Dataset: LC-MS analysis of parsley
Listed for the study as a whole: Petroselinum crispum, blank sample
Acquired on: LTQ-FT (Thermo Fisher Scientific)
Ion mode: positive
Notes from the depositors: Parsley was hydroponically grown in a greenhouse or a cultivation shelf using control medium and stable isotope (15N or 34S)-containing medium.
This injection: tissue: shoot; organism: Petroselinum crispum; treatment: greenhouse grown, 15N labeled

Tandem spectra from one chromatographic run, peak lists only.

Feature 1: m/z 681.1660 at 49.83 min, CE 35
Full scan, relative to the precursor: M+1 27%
286.1280=10
301.0968=100
302.1041=15
463.0404=4
549.1078=48
550.1016=12
595.0713=7

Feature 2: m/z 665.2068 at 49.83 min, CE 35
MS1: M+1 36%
271.0498=100
433.0381=71
503.1093=10
519.1276=8
633.3124=13
647.3786=5

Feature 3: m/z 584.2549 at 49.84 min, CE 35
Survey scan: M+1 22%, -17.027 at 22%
230.9331=34
249.0488=40
387.0449=15
389.1818=56
405.1905=13
407.0865=75
424.8212=100
425.8630=11
499.4123=14
566.4589=12

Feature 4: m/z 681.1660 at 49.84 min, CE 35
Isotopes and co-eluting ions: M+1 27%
286.1295=11
301.1226=100
302.1405=77
303.1113=55
525.1904=16
549.0500=13
550.0749=34
551.0848=71
597.0430=10
651.2753=35

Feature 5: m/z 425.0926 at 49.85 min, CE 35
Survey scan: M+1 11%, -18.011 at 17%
204.9185=84
280.2317=33
302.9456=39
337.2225=78
368.0024=39
381.4217=66
383.4294=27
396.3486=43
406.4720=54
407.1988=100

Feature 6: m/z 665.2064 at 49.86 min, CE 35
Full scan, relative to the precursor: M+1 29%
271.0515=100
433.0690=63
503.1929=8
519.0275=3

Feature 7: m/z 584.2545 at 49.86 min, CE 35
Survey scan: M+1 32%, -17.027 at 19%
230.9702=37
248.8315=38
261.0814=19
302.7551=37
373.1021=38
388.6614=32
406.4963=22
407.1227=50
424.9306=100
566.0970=26

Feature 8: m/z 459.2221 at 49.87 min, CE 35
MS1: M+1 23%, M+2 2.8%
176.1136=25
193.0130=20
194.0960=34
211.0737=72
212.0249=100
253.0829=13
292.9849=21
423.9985=21
442.2710=71
443.1682=15

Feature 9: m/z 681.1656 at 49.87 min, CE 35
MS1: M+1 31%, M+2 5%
286.0399=11
301.1131=100
302.0605=69
303.0940=56
525.1865=16
549.0815=16
550.0999=34
551.1080=75
597.0269=10
651.2287=35

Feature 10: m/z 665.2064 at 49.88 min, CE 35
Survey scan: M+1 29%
271.0632=100
272.1853=79
433.1285=35
434.0585=65
485.8225=3
503.3739=10
504.3822=9
519.2751=7
520.2723=4
647.8458=6

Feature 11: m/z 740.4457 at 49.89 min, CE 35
271.1523=100
272.0886=89
273.0769=60
274.0742=27
519.2592=15
520.1643=29
521.1110=39
522.1263=68
654.1071=29
704.9863=78

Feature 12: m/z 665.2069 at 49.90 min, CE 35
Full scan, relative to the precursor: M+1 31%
271.0262=100
272.0846=89
433.2128=62
434.0903=77
503.4515=6
504.2358=19

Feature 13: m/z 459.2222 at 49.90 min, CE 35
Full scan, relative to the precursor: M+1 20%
175.1047=27
176.1436=37
193.1883=35
194.1467=38
211.0898=91
212.0974=100
292.9128=34
424.2468=31
442.1399=79
442.9969=25

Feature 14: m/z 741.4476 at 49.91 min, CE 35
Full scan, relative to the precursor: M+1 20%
234.8784=30
271.0070=24
272.0540=28
273.1548=24
278.8657=26
322.9501=18
521.1006=17
523.1055=19
705.0377=100
706.0132=99

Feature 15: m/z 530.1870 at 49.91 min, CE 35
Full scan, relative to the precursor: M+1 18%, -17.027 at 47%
305.1008=14
334.9967=19
365.9667=26
374.4014=51
439.8607=28
449.3426=23
455.8958=66
464.8268=14
486.5542=14
512.2811=100

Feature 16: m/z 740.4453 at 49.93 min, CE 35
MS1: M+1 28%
235.0516=19
271.1069=33
272.1245=49
273.0881=20
278.8972=17
520.0635=16
521.1527=20
522.2440=29
653.9784=13
705.0544=100

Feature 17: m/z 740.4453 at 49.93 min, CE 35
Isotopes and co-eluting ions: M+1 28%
234.9174=26
271.0466=12
272.0497=14
273.1317=17
279.1449=15
323.0641=13
366.9308=15
523.2144=11
704.9592=85
706.1081=100

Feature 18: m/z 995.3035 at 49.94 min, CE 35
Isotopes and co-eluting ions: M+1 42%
313.1174=4
349.2076=4
367.0145=4
433.0027=7
475.3155=4
519.1577=100
560.8145=5
729.2662=5
747.2927=24
977.0679=9

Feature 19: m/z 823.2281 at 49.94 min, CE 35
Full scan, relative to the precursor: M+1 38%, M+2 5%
271.0254=58
433.1099=8
519.0845=100
575.1182=6

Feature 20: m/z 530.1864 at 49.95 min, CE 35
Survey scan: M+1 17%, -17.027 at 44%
374.7186=43
387.4758=8
439.8444=18
448.0666=6
448.6840=100
449.3279=16
455.7159=16
467.8835=5
512.3709=20
521.0207=4

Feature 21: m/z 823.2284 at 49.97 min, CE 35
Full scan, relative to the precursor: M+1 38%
271.0717=62
433.0489=8
519.0992=100
575.1553=7

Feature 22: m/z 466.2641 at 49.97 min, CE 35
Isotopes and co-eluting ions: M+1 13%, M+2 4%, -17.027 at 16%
217.9635=11
240.9497=9
272.0263=8
281.3263=8
290.0216=8
294.8407=100
317.1716=39
399.7491=9
448.2975=50
449.2715=19

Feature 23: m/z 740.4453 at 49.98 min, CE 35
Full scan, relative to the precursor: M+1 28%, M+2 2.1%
234.8923=10
235.9473=8
278.9073=12
280.1919=7
322.8372=7
323.9527=6
366.9351=6
457.1324=6
705.9927=35
707.0944=100

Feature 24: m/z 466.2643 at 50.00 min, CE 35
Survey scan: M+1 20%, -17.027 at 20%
258.7762=68
289.9753=45
295.1388=88
303.3635=44
312.9605=29
317.1430=100
334.3559=31
448.1195=79
449.2217=40
457.5493=33

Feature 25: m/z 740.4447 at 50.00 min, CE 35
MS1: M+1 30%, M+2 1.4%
234.9791=15
235.9474=7
237.0422=8
278.9076=8
279.9744=10
281.0255=13
323.9814=9
368.2131=10
706.1693=67
707.0668=100

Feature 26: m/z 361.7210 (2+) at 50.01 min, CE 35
192.2875=29
214.5383=17
289.3651=17
293.1876=20
315.4484=48
333.2949=26
334.1282=24
343.2236=100
347.1886=24
352.9999=25

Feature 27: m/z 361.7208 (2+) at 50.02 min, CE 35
214.5660=83
252.6292=90
274.7563=50
280.4224=89
318.8184=60
333.1553=100
342.8294=50
343.5451=61
353.1003=70
402.2026=60

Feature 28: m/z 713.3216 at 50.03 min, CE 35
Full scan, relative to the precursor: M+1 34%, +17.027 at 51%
447.3801=23
465.2448=22
549.2652=22
551.4481=45
612.9595=21
616.4202=27
663.2457=44
669.3267=38
681.2797=24
695.0775=100

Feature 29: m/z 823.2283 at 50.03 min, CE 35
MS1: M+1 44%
271.0312=63
272.0321=35
433.1364=4
434.0876=8
519.0770=50
520.0922=100
575.1282=4
576.2180=8
806.2062=4

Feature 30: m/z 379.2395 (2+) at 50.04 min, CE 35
258.0214=12
275.0507=8
289.3670=14
308.9624=10
333.4327=11
335.2993=10
350.8537=11
351.4901=13
361.3227=100
364.1347=11
